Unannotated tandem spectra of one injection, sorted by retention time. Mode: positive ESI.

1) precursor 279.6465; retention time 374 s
86.0910, int 78
104.1070, int 270
112.9898, int 58
118.9197, int 70
124.9999, int 530
128.9861, int 93
130.9982, int 124
136.9295, int 271
146.9944, int 98
149.0127, int 67
154.9430, int 66
162.9464, int 161
163.0223, int 82
165.0098, int 94
172.9518, int 163
180.9587, int 91
181.0269, int 196
184.0341, int 63
184.0722, int 999
185.0751, int 97
188.9237, int 96
190.9623, int 622
192.9606, int 69
198.9673, int 120
216.9783, int 381
228.9790, int 62
240.1009, int 372
257.1019, int 57

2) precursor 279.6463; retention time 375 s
104.1063, int 252
112.9916, int 108
118.9208, int 104
124.9989, int 667
129.0717, int 74
136.9310, int 107
149.0138, int 91
155.0405, int 69
162.9471, int 70
166.0597, int 88
167.0191, int 66
172.9527, int 162
175.0608, int 55
180.9312, int 53
180.9552, int 106
181.0203, int 52
184.0731, int 999
185.0782, int 79
190.9622, int 292
192.9673, int 51
198.9640, int 203
203.0594, int 64
210.9570, int 75
213.9554, int 70
216.9764, int 284
219.0573, int 52
228.9729, int 53
240.0970, int 120

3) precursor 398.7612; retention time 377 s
85.0283, int 85
86.0940, int 111
93.0691, int 71
97.9706, int 59
109.1069, int 59
124.9993, int 71
131.0014, int 72
132.9690, int 57
133.9700, int 140
150.9416, int 57
163.0145, int 212
174.9727, int 67
181.0256, int 104
184.0737, int 178
185.9444, int 54
187.1557, int 55
203.0585, int 80
216.9735, int 95
313.1995, int 84
319.1924, int 242
320.2058, int 79
326.0909, int 58
331.2124, int 119
335.1749, int 59
337.2031, int 999
338.2108, int 251
355.2151, int 117
360.2201, int 78

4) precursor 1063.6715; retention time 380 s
104.1062, int 209
184.0723, int 444
185.0756, int 22
483.2484, int 37
502.3287, int 53
520.3390, int 999
521.3424, int 252
522.3465, int 43
526.3290, int 44
542.3218, int 82
543.3247, int 27
544.3391, int 956
545.3423, int 262
546.3447, int 47
1063.6719, int 219

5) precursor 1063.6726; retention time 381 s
104.1065, int 391
105.1079, int 24
184.0720, int 617
185.0768, int 39
483.2465, int 246
484.2506, int 54
502.3305, int 76
520.3390, int 999
521.3415, int 239
522.3413, int 45
526.3277, int 54
542.3205, int 524
543.3223, int 173
544.3385, int 886
545.3424, int 236
546.3435, int 45
558.3539, int 21
1061.6572, int 35
1063.6742, int 106

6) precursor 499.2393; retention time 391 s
86.0963, int 29
98.9837, int 20
104.1065, int 110
105.1077, int 22
124.9984, int 62
184.0728, int 999
185.0765, int 118
238.1014, int 60
276.1201, int 21
280.1471, int 25
313.2696, int 43
320.1464, int 56
338.1544, int 196
339.1539, int 51
380.2024, int 191
381.2032, int 56
406.1807, int 152
407.1867, int 43
478.3271, int 34
496.3397, int 31
497.3398, int 22

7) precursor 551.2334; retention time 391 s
104.1071, int 61
147.0374, int 44
184.0706, int 190
250.0420, int 38
307.2957, int 39
551.2319, int 999

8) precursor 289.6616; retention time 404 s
104.1073, int 229
124.9997, int 259
176.9798, int 104
178.9183, int 116
181.0268, int 210
184.0728, int 762
188.9268, int 401
196.9284, int 290
205.9371, int 110
206.9351, int 164
213.9238, int 88
214.9430, int 921
216.9793, int 129
226.9408, int 128
228.9814, int 140
229.9882, int 82
231.9322, int 263
232.9493, int 131
237.9974, int 195
240.1014, int 313
240.9567, int 101
252.9576, int 213
256.0057, int 999
258.0034, int 116
270.9665, int 198
272.9968, int 117
274.0127, int 204
284.0211, int 82

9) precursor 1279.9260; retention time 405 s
104.1067, int 70
184.0737, int 999
185.0792, int 44
416.2174, int 20
504.3511, int 22
522.2960, int 21
522.3546, int 303
523.3598, int 87
524.3656, int 21
544.3445, int 35
758.5723, int 232
759.5770, int 128
760.5865, int 33
780.5669, int 31
1279.9233, int 68

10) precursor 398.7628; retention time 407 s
85.0306, int 27
97.1011, int 27
125.0007, int 94
133.9746, int 28
137.0022, int 34
144.1024, int 28
163.0167, int 142
181.0261, int 50
184.0717, int 55
185.0698, int 25
216.9746, int 62
233.0788, int 25
239.0891, int 30
239.2362, int 37
258.0349, int 26
262.2519, int 27
283.2664, int 39
313.2054, int 60
317.1775, int 29
319.1953, int 212
320.1968, int 33
331.2175, int 137
332.2219, int 27
337.2042, int 999
338.2082, int 197
339.2178, int 106
349.2428, int 32
355.2175, int 66

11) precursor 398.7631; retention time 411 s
86.0981, int 52
97.0983, int 27
109.1001, int 29
110.9768, int 49
124.9998, int 50
133.0682, int 33
133.9736, int 42
161.0076, int 25
163.0155, int 190
181.0089, int 30
184.0738, int 74
198.9698, int 61
216.9822, int 66
224.1053, int 26
258.0456, int 38
295.1985, int 55
313.1983, int 72
314.2068, int 36
318.1844, int 25
319.1374, int 34
319.1952, int 265
320.1947, int 52
331.2162, int 135
337.1536, int 39
337.2062, int 999
338.2040, int 140
339.2217, int 55
355.2145, int 159

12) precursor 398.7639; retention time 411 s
85.0257, int 33
86.0989, int 30
105.0741, int 25
124.9985, int 76
136.9962, int 37
141.0220, int 28
152.9963, int 30
163.0153, int 150
181.0284, int 34
184.0739, int 162
216.9763, int 54
239.2346, int 30
259.1170, int 32
283.2627, int 27
295.1926, int 27
313.2023, int 106
319.1943, int 286
320.1979, int 60
331.2180, int 175
332.2210, int 43
335.1886, int 43
337.2047, int 999
338.2083, int 288
339.2090, int 47
341.2021, int 36
354.2229, int 27
355.2156, int 155
356.2144, int 33

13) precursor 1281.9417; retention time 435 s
104.1072, int 53
184.0737, int 999
185.0760, int 52
506.3641, int 22
524.3743, int 459
525.3776, int 114
526.3842, int 21
758.5742, int 376
759.5789, int 163
760.5864, int 74
1281.9431, int 118

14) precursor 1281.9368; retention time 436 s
104.1068, int 40
184.0736, int 999
185.0763, int 59
524.3738, int 421
525.3770, int 114
758.5753, int 283
759.5775, int 140
760.5858, int 47
1281.9436, int 92

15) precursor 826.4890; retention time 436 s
86.0982, int 51
87.0453, int 56
104.1069, int 39
145.0658, int 35
146.9821, int 204
147.0475, int 335
149.0441, int 44
167.0589, int 40
177.1130, int 45
184.0735, int 999
185.0749, int 88
186.0795, int 36
189.0998, int 42
191.0725, int 166
221.0462, int 33
221.1393, int 35
235.0972, int 47
239.0926, int 147
240.0980, int 53
300.0684, int 34
478.3391, int 97
502.3441, int 54
623.5186, int 55
630.3536, int 44
645.4850, int 260
646.4911, int 78
769.4821, int 209
770.4940, int 70

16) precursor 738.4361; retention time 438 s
77.0080, int 24
133.0828, int 30
145.0657, int 61
147.0479, int 244
149.0454, int 29
161.0957, int 21
175.0977, int 26
184.0729, int 999
185.0777, int 131
186.0779, int 39
189.0921, int 67
191.0731, int 174
235.1023, int 44
239.1025, int 67
240.0978, int 48
299.0692, int 23
478.3310, int 25
502.3348, int 27
735.5720, int 28

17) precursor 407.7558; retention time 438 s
86.0981, int 140
124.9973, int 291
140.9815, int 146
152.9643, int 94
156.9928, int 117
157.0144, int 105
163.0147, int 356
167.0016, int 100
169.0139, int 99
174.9950, int 112
176.9845, int 104
181.0255, int 177
181.0524, int 106
184.0729, int 999
185.0752, int 120
189.0030, int 300
199.0293, int 93
201.0044, int 113
225.0426, int 117
227.0451, int 116
262.2503, int 186
264.2713, int 195
333.1501, int 98
334.1735, int 237
335.1685, int 220
336.1685, int 151
351.1653, int 159
354.1786, int 94

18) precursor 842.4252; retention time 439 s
89.0597, int 36
133.0847, int 60
145.0683, int 21
146.9807, int 28
147.0470, int 61
177.1106, int 75
184.0737, int 137
191.0740, int 25
195.0492, int 21
281.0528, int 129
282.0440, int 44
283.0354, int 31
299.0622, int 999
300.0640, int 257
301.0604, int 170
323.0877, int 25
325.0768, int 39
369.1052, int 22
780.5623, int 38
781.5516, int 30

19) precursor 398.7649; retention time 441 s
86.0942, int 64
110.1048, int 21
124.9991, int 118
136.9974, int 21
146.9948, int 42
163.0147, int 250
164.0220, int 27
165.0090, int 30
181.0281, int 52
184.0740, int 165
193.0438, int 22
193.0750, int 30
198.9592, int 51
216.9754, int 45
268.1213, int 23
313.2032, int 84
319.1922, int 229
320.2003, int 79
321.2036, int 37
331.2126, int 177
332.2238, int 32
337.2054, int 999
338.2091, int 164
339.2161, int 83
340.2220, int 23
355.2253, int 60
356.2172, int 21
360.2276, int 27

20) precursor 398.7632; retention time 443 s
86.0939, int 80
95.0842, int 26
98.9860, int 34
104.1047, int 27
109.0996, int 29
115.9609, int 32
125.0000, int 121
163.0151, int 186
165.0119, int 27
181.0275, int 63
184.0734, int 128
198.9681, int 60
216.9766, int 73
258.0363, int 29
295.1903, int 40
311.2946, int 126
313.2096, int 110
319.1952, int 323
320.2015, int 70
331.2153, int 99
332.2173, int 34
335.1883, int 27
337.2071, int 999
338.2111, int 171
339.2172, int 63
341.1969, int 28
355.2149, int 78
360.2219, int 26

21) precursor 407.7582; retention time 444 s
86.1012, int 70
124.9997, int 182
131.0002, int 108
140.9862, int 65
142.9820, int 77
151.0093, int 86
161.0087, int 69
163.0174, int 288
166.9958, int 99
167.0338, int 77
174.9886, int 126
178.9870, int 65
181.0236, int 69
183.0274, int 87
184.0735, int 999
185.0122, int 113
185.0757, int 93
187.0042, int 73
189.0056, int 172
190.9640, int 70
199.0098, int 89
203.0204, int 109
225.0429, int 93
262.2500, int 76
264.2707, int 264
333.1519, int 73
334.1700, int 85
335.1640, int 226

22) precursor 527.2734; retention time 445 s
101.0602, int 85
104.1073, int 110
125.0033, int 55
129.0917, int 95
184.0732, int 525
185.0723, int 42
251.1091, int 27
258.1096, int 26
292.1479, int 32
320.1436, int 400
321.1489, int 119
337.2029, int 28
338.1565, int 34
346.1262, int 43
362.1913, int 34
365.1854, int 46
366.1442, int 31
366.1866, int 416
367.1870, int 93
392.1667, int 51
408.1664, int 36
408.2335, int 999
409.2372, int 248
410.2400, int 53
434.2127, int 293
435.2205, int 36
524.3820, int 29
527.2709, int 25

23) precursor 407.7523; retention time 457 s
86.0978, int 134
125.0005, int 258
132.9939, int 84
143.0016, int 92
153.0206, int 111
157.0088, int 122
161.0141, int 70
163.0183, int 228
169.0178, int 85
170.9905, int 70
174.9928, int 205
176.9832, int 128
181.0230, int 101
184.0737, int 999
185.0121, int 177
185.0811, int 84
189.0081, int 183
191.0055, int 78
197.0121, int 69
199.0308, int 89
201.0094, int 96
203.0176, int 70
215.0217, int 82
229.0432, int 88
264.2690, int 192
334.1709, int 157
335.1733, int 168
336.1724, int 70

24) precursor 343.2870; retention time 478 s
98.9867, int 61
125.0019, int 189
184.0737, int 999
185.0732, int 69
256.2654, int 41
257.2634, int 48
264.2656, int 558
265.2809, int 73

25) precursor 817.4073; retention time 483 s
147.0480, int 44
184.0735, int 999
185.0770, int 103
186.0795, int 23
817.4106, int 336

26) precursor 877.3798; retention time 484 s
145.0693, int 21
147.0477, int 51
184.0735, int 999
185.0768, int 37
268.0037, int 33
277.9678, int 21
284.0011, int 40
305.9809, int 51
306.9723, int 22
355.0764, int 52
356.0753, int 49
357.0749, int 97
358.0670, int 34
359.0650, int 20
758.5815, int 25
877.3786, int 741

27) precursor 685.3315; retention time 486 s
143.1054, int 18
145.0706, int 29
147.0472, int 69
148.0484, int 43
177.1120, int 40
184.0723, int 51
185.0793, int 18
191.0687, int 30
191.0894, int 20
193.0689, int 22
342.8533, int 17
369.1841, int 19
685.3304, int 999

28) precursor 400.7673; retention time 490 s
86.0936, int 49
91.0525, int 40
115.9612, int 42
125.0003, int 139
163.0149, int 51
174.0040, int 50
182.0324, int 34
184.0726, int 999
198.0124, int 33
198.0672, int 37
198.9466, int 32
198.9729, int 32
213.9499, int 55
232.9429, int 42
234.0431, int 33
236.0566, int 38
258.0038, int 41
264.2659, int 119
272.9929, int 62
274.0256, int 39
279.9798, int 32
291.9972, int 41
301.0116, int 32
331.2171, int 45
337.2059, int 168
338.2133, int 65
339.2200, int 92
355.2139, int 56

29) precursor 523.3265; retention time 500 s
104.1071, int 44
117.0673, int 15
123.1148, int 19
170.0558, int 17
179.0080, int 17
184.0053, int 15
184.0732, int 378
189.0005, int 16
216.9843, int 15
246.2356, int 15
294.0982, int 14
347.1768, int 20
366.9689, int 14
465.2470, int 37
467.2563, int 32
468.2206, int 14
468.2600, int 21
521.3071, int 205
523.3243, int 999

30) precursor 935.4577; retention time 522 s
117.0953, int 26
145.0719, int 48
147.0488, int 176
148.0505, int 18
149.0475, int 26
166.0894, int 15
177.1106, int 16
184.0761, int 54
189.0930, int 27
191.0721, int 83
192.0761, int 31
193.0668, int 18
195.0476, int 27
233.1197, int 28
234.1181, int 17
235.1001, int 43
265.1657, int 17
266.0991, int 17
299.0599, int 51
300.0663, int 18
323.1460, int 20
324.1570, int 14
355.0724, int 15
373.9211, int 16
804.5675, int 14
932.5172, int 27
935.4582, int 999

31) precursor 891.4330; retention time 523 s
77.0046, int 11
93.0693, int 10
103.0194, int 10
133.0838, int 20
145.0682, int 31
146.0659, int 15
147.0480, int 122
148.0477, int 38
149.0418, int 13
165.0603, int 22
167.0534, int 14
177.1116, int 16
184.0722, int 52
189.0954, int 30
191.0725, int 70
192.0768, int 19
193.0670, int 16
195.0613, int 10
233.1182, int 10
235.1009, int 35
279.1252, int 11
370.1164, int 13
478.3289, int 14
551.2932, int 12
627.5497, int 13
628.5275, int 11
887.4848, int 11
891.4304, int 999

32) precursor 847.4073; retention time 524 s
145.0691, int 22
147.0466, int 100
148.0508, int 39
165.0546, int 13
184.0730, int 627
185.0770, int 35
189.0928, int 33
191.0750, int 45
192.0736, int 17
235.1001, int 20
236.1038, int 15
300.0557, int 14
497.2827, int 15
504.3421, int 13
847.4033, int 999

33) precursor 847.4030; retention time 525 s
147.0453, int 115
148.0565, int 22
184.0739, int 999
185.0804, int 42
189.1017, int 32
191.0721, int 30
847.4004, int 590

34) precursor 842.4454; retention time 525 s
125.0003, int 32
144.0775, int 20
145.0688, int 121
146.0646, int 25
147.0477, int 446
148.0517, int 53
149.0464, int 44
165.0587, int 42
167.0553, int 71
169.0307, int 24
184.0313, int 30
184.0730, int 999
185.0788, int 108
186.0763, int 57
189.0934, int 147
191.0739, int 113
192.0739, int 70
225.0346, int 31
233.1264, int 36
235.0956, int 75
281.0659, int 24
299.0548, int 68
361.0242, int 27
369.1323, int 23
453.2527, int 22
497.2839, int 47
781.5410, int 28
782.5859, int 23

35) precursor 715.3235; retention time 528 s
123.0314, int 23
147.0445, int 48
165.0602, int 23
184.0729, int 999
185.0808, int 33
219.0947, int 23
249.0348, int 20
715.3199, int 720

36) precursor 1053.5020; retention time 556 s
89.0631, int 23
97.1040, int 17
121.0355, int 19
133.0840, int 17
147.0490, int 170
148.0438, int 25
184.0771, int 18
189.0954, int 35
191.0664, int 29
195.0467, int 20
221.1380, int 28
236.0633, int 20
299.0681, int 44
419.2444, int 16
546.5358, int 23
674.1872, int 16
1053.5037, int 999

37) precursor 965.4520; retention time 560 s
89.0625, int 46
121.0215, int 43
133.0846, int 66
145.0684, int 86
147.0451, int 305
148.0496, int 40
165.0545, int 68
166.0901, int 68
167.0565, int 56
177.1100, int 129
184.0672, int 41
189.0907, int 77
191.0739, int 164
194.0777, int 66
195.0510, int 72
237.0994, int 46
355.0679, int 57
437.2397, int 45
463.2522, int 56
507.2820, int 71
569.3065, int 64
954.4651, int 43
962.4961, int 57
965.4402, int 999

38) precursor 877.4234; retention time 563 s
133.0855, int 47
147.0465, int 151
159.1001, int 28
175.1011, int 22
184.0732, int 999
185.0770, int 50
191.0739, int 58
221.1357, int 21
305.9764, int 45
613.3467, int 23

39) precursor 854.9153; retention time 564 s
89.0612, int 39
133.0879, int 59
144.0757, int 46
145.0691, int 59
147.0470, int 340
148.0510, int 76
175.0949, int 34
177.1090, int 83
184.0728, int 999
185.0759, int 152
186.0791, int 50
189.0949, int 181
191.0746, int 153
195.0508, int 43
199.0962, int 34
221.0779, int 33
223.0650, int 35
225.0473, int 56
235.1008, int 50
239.0954, int 69
283.9989, int 108
299.0682, int 47
301.0593, int 40
305.9806, int 70
355.0671, int 37
525.2986, int 47
613.3563, int 33
854.9221, int 143

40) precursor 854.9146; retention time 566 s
119.0172, int 54
121.0341, int 51
133.0882, int 58
144.0763, int 53
145.0681, int 100
146.0718, int 62
147.0467, int 305
148.0421, int 51
177.1120, int 97
184.0731, int 999
185.0770, int 132
188.1046, int 72
189.0947, int 145
191.0714, int 150
192.0737, int 56
225.0405, int 39
239.0973, int 53
284.0050, int 121
285.0079, int 39
299.0586, int 165
305.9853, int 157
355.0725, int 55
357.0625, int 43
525.3033, int 64
569.3046, int 82
657.3776, int 45
701.3826, int 55
854.9149, int 250

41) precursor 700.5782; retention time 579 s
184.0724, int 572
252.2668, int 73
253.2741, int 25
256.2649, int 35
264.2691, int 999
265.2718, int 163
266.2749, int 26
282.2792, int 130
490.5037, int 23
502.5009, int 40
504.5193, int 21
520.5114, int 57
521.5148, int 21
682.5641, int 23

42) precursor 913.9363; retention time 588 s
133.0885, int 144
144.0804, int 102
145.0671, int 130
147.0488, int 691
177.1154, int 242
184.0738, int 103
189.0830, int 84
191.0758, int 212
192.0734, int 66
195.0510, int 227
221.1363, int 79
225.0431, int 145
249.0828, int 67
261.1292, int 72
283.0179, int 234
283.9943, int 96
299.0675, int 93
306.9735, int 68
437.2226, int 83
481.2562, int 71
525.2811, int 70
569.3254, int 85
613.3428, int 89
909.3928, int 113
910.3911, int 322
911.3559, int 159
911.3903, int 197
913.9265, int 999

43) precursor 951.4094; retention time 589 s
121.0330, int 32
145.0696, int 71
146.0724, int 33
146.9847, int 97
147.0464, int 249
184.0744, int 187
189.0928, int 81
191.0704, int 71
192.0797, int 64
225.0392, int 41
295.0847, int 45
299.0574, int 33
305.9810, int 48
525.3180, int 48
575.5093, int 36
613.3486, int 33
701.3845, int 36
747.4879, int 40
780.5656, int 50
781.5483, int 63
782.5823, int 30
784.6008, int 33
789.4623, int 31
951.4179, int 999

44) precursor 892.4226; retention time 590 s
77.0078, int 87
121.0301, int 91
133.0670, int 108
133.0857, int 209
145.0669, int 216
147.0461, int 492
148.0446, int 146
149.0456, int 110
165.0590, int 103
166.0916, int 115
175.0956, int 118
177.1056, int 129
191.0714, int 196
192.0753, int 86
193.0715, int 143
225.0419, int 142
226.0392, int 82
235.1034, int 134
239.0967, int 143
312.0771, int 93
375.1877, int 121
435.2074, int 90
463.2536, int 82
481.2729, int 108
701.3911, int 81
702.4160, int 84
872.0895, int 140
892.4254, int 999

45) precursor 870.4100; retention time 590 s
103.0220, int 82
133.0864, int 188
145.0698, int 161
146.0694, int 66
146.9803, int 58
147.0267, int 66
147.0487, int 420
148.0453, int 89
149.0418, int 65
177.1178, int 146
184.0725, int 171
189.0951, int 96
191.0731, int 138
192.0719, int 87
221.1398, int 59
225.0418, int 112
235.0980, int 70
240.0920, int 66
249.0827, int 65
299.0591, int 66
349.1796, int 71
479.2532, int 61
569.3159, int 73
613.3540, int 60
866.3605, int 59
867.3566, int 117
868.3542, int 75
870.4050, int 999

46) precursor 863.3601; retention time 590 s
89.0582, int 32
133.0848, int 94
145.0677, int 133
146.9768, int 45
147.0455, int 192
149.0536, int 36
167.0539, int 46
175.0792, int 33
177.1136, int 45
184.0723, int 66
189.0919, int 102
191.0697, int 126
225.0447, int 94
227.0231, int 35
235.1006, int 40
239.0929, int 34
249.0734, int 53
264.2753, int 34
284.0025, int 35
299.0558, int 47
520.5111, int 31
525.3052, int 42
603.5125, int 36
613.3431, int 37
745.4779, int 40
806.5779, int 38
863.3566, int 999

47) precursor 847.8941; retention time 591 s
89.0608, int 70
133.0845, int 89
144.0846, int 64
145.0669, int 153
147.0466, int 586
148.0500, int 107
165.0580, int 66
177.1105, int 102
184.0719, int 823
189.0936, int 204
191.0736, int 222
195.0442, int 55
223.0677, int 64
225.0421, int 134
239.0950, int 72
251.0598, int 80
277.1435, int 107
279.1328, int 69
299.0653, int 83
305.1606, int 74
355.0816, int 58
419.2279, int 59
429.1063, int 62
525.2939, int 132
613.3515, int 75
747.4524, int 57
829.7205, int 57
847.8950, int 999

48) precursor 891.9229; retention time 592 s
89.0535, int 98
115.0749, int 67
131.0720, int 79
133.0820, int 121
147.0480, int 455
166.0916, int 87
177.1122, int 147
188.1043, int 67
189.0919, int 116
191.0720, int 270
192.0767, int 100
225.0466, int 150
235.1010, int 78
239.0917, int 111
264.2694, int 178
273.1450, int 74
283.1816, int 80
299.0604, int 70
305.9761, int 82
341.3063, int 82
355.0627, int 71
525.2778, int 74
569.2758, int 77
569.3202, int 70
629.5383, int 100
649.5125, int 99
831.6049, int 67
891.9190, int 999

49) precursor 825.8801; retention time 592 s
95.0179, int 48
123.0254, int 50
125.0095, int 58
132.0747, int 49
133.0867, int 194
145.0476, int 80
145.0686, int 133
147.0477, int 332
148.0480, int 87
159.0999, int 65
165.0554, int 83
177.1139, int 82
184.0727, int 876
191.0739, int 198
193.0749, int 85
195.0496, int 145
221.1384, int 74
225.0499, int 138
233.1223, int 103
299.0600, int 173
305.9827, int 58
355.0709, int 67
375.1978, int 94
569.3115, int 63
647.5037, int 54
819.3988, int 60
822.3228, int 86
825.8807, int 999

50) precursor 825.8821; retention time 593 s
89.0625, int 77
133.0856, int 271
144.0751, int 85
145.0661, int 197
146.9804, int 138
147.0474, int 481
166.0972, int 57
177.1162, int 55
184.0442, int 121
184.0730, int 932
185.0759, int 205
188.0964, int 69
189.0948, int 146
191.0711, int 59
191.0932, int 56
193.0679, int 54
195.0484, int 113
196.0585, int 61
199.0971, int 69
225.0429, int 117
232.1277, int 56
233.1200, int 63
239.0885, int 85
305.9789, int 85
525.2920, int 66
569.3158, int 60
771.4468, int 55
825.8807, int 999

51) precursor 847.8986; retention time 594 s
89.0591, int 81
101.0411, int 129
121.0260, int 83
133.0484, int 84
133.0858, int 138
144.0775, int 118
145.0680, int 253
147.0470, int 604
166.0903, int 75
177.1098, int 209
184.0736, int 676
185.0772, int 81
189.0874, int 218
191.0688, int 174
225.0408, int 198
233.1193, int 94
235.0988, int 117
299.0645, int 110
355.0731, int 139
507.2830, int 105
569.3239, int 94
657.3541, int 83
687.3076, int 84
779.6052, int 85
781.5394, int 76
789.3807, int 77
790.3931, int 105
847.8896, int 999

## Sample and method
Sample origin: Homo sapiens
Instrument: maXis
Material: plasma
Study: S aureus infection biomarkers
